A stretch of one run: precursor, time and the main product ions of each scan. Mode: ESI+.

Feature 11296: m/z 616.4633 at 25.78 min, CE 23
strong (>30%): 75.9079 179.1527 234.9962 302.3640 346.2205 413.7204 612.5101

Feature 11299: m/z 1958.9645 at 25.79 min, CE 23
strong (>30%): 424.2406 676.0958 805.7703 814.7189 839.7709 1423.0283 1470.0262 1499.7444

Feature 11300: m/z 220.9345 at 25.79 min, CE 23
strong (>30%): 90.9768
medium (5-30%): 61.0854 99.8798 103.0156 107.9806 165.0546 193.1225

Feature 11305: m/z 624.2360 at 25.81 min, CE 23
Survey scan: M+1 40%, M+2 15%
strong (>30%): 95.9552 126.9760 201.1151 384.4237

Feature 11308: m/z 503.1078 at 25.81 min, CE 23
strong (>30%): 119.1173 202.0895 242.8586 281.0517 282.0500 299.0623 415.0361

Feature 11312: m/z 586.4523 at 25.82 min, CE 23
strong (>30%): 65.0734 80.8996 85.9963 89.0397 111.8492 130.0740 228.9594 228.9747 316.2659 377.6823 389.0081 520.9942 538.3125

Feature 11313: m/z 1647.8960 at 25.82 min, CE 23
strong (>30%): 228.9696
medium (5-30%): 155.8933 180.1228 189.4541 256.1628 291.0417 320.3321 386.5355

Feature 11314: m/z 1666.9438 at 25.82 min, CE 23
strong (>30%): 160.0516 171.4750 202.0894 236.5002 300.7011 392.8771 582.5356 1127.0784 1453.3284 1626.2715

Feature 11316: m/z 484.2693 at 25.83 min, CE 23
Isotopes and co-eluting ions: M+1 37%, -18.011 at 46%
strong (>30%): 53.0661 89.0599 120.1449 482.0050

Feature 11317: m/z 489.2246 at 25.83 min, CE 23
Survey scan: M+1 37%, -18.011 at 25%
strong (>30%): 489.2251
medium (5-30%): 202.0895 272.7762 286.9895 400.9826
weak (<5%): 91.0505

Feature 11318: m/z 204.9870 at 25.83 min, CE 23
strong (>30%): 204.9870
medium (5-30%): 105.0435 130.1508 172.0483 185.9162

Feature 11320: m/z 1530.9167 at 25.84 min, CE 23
strong (>30%): 329.6335 354.4243 386.6593 427.9271 463.9650 481.6390 591.6798 634.0287 764.3274 777.5093 931.3251 1101.9200 1103.9291 1365.6929

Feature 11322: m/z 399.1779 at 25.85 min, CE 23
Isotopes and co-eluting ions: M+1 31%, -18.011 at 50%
strong (>30%): 399.1776
weak (<5%): 55.3968 82.1534 108.5280 240.5583 370.6800

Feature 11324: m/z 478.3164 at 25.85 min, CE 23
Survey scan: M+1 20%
strong (>30%): 52.9259 76.0096 115.0324 186.0220 208.8589 228.9663 371.2465

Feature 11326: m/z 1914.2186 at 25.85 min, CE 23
strong (>30%): 163.0009 253.4008 465.3412 858.0126 1130.9142 1874.1063

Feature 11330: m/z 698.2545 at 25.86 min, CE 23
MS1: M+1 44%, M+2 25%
strong (>30%): 101.5397 107.7506 108.0395 183.3464 305.3454 356.5432 595.0507

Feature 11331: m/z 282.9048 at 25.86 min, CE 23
strong (>30%): 58.0540 202.0896 228.9715 262.0761
medium (5-30%): 80.9049

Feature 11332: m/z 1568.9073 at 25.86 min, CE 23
strong (>30%): 152.9242 174.8789 188.6547 195.3402 202.0894 206.9163 256.6581 297.9727 325.9459 448.3123 519.3002 624.3806

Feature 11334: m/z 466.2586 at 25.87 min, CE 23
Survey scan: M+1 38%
strong (>30%): 51.0390 51.9211 85.9940 97.8552 110.9661 118.9988 229.9882 355.7018

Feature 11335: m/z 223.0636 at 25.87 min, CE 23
strong (>30%): 223.0635
medium (5-30%): 72.0184 97.1211 127.1572 128.1180 145.0537

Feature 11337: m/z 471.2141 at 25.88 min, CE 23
strong (>30%): 471.2140
medium (5-30%): 77.1061 202.0896 228.9621 250.0141 416.8072

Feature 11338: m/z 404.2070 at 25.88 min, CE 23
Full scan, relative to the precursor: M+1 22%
strong (>30%): 88.9785 202.0893 395.1131

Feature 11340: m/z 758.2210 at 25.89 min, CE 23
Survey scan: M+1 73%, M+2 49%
strong (>30%): 299.0615 355.0695 359.0274 415.0365 429.0877 503.1076
medium (5-30%): 149.0451 167.0559 221.0850 225.0434 228.9601 239.0961 281.0500 287.9633 295.1041 341.0164
weak (<5%): 166.2124 168.0894 285.7661 421.6926 456.7386

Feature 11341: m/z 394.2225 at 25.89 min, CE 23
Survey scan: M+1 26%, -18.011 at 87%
strong (>30%): 56.0076 70.0921 70.8872 135.1294 155.0110 193.1742 280.1665 299.9511

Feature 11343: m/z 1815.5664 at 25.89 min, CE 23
strong (>30%): 202.0893 208.0206 327.8812 360.3940 543.9353 677.9037 770.1810 829.9941 1729.0492

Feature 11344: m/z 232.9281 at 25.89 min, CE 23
strong (>30%): 202.0775
medium (5-30%): 153.0267 173.8942

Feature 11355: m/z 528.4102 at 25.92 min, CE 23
strong (>30%): 202.0772 228.9616 228.9769
medium (5-30%): 62.8843 203.0813 304.2123 471.0732

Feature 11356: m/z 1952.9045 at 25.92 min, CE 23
strong (>30%): 202.0782 305.9424
medium (5-30%): 153.8385 174.7096 186.9242 228.9658 255.3233 294.6340 591.4978 616.0618 1064.8492

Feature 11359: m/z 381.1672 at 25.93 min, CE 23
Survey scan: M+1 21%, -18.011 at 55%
strong (>30%): 202.0776 381.1675
medium (5-30%): 61.0644 64.8827 80.9737 203.0809 228.9639 356.3087

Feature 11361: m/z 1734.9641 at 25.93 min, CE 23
strong (>30%): 202.0781
medium (5-30%): 192.6064 194.6200 203.0813 218.4912 228.9704 233.8733 235.0482 275.2289 296.6925 499.1545 536.5612 628.5411 647.2600 1185.2932 1214.4072

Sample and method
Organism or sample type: Homo sapiens
MS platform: Thermo Orbitrap Exploris 240
Time: 48 hours post infection
Strain: HFF-hTERT fibroblasts
Material: cultured fibroblast cells
Treatment: mock infection
This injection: infection status: Uninfected
Study: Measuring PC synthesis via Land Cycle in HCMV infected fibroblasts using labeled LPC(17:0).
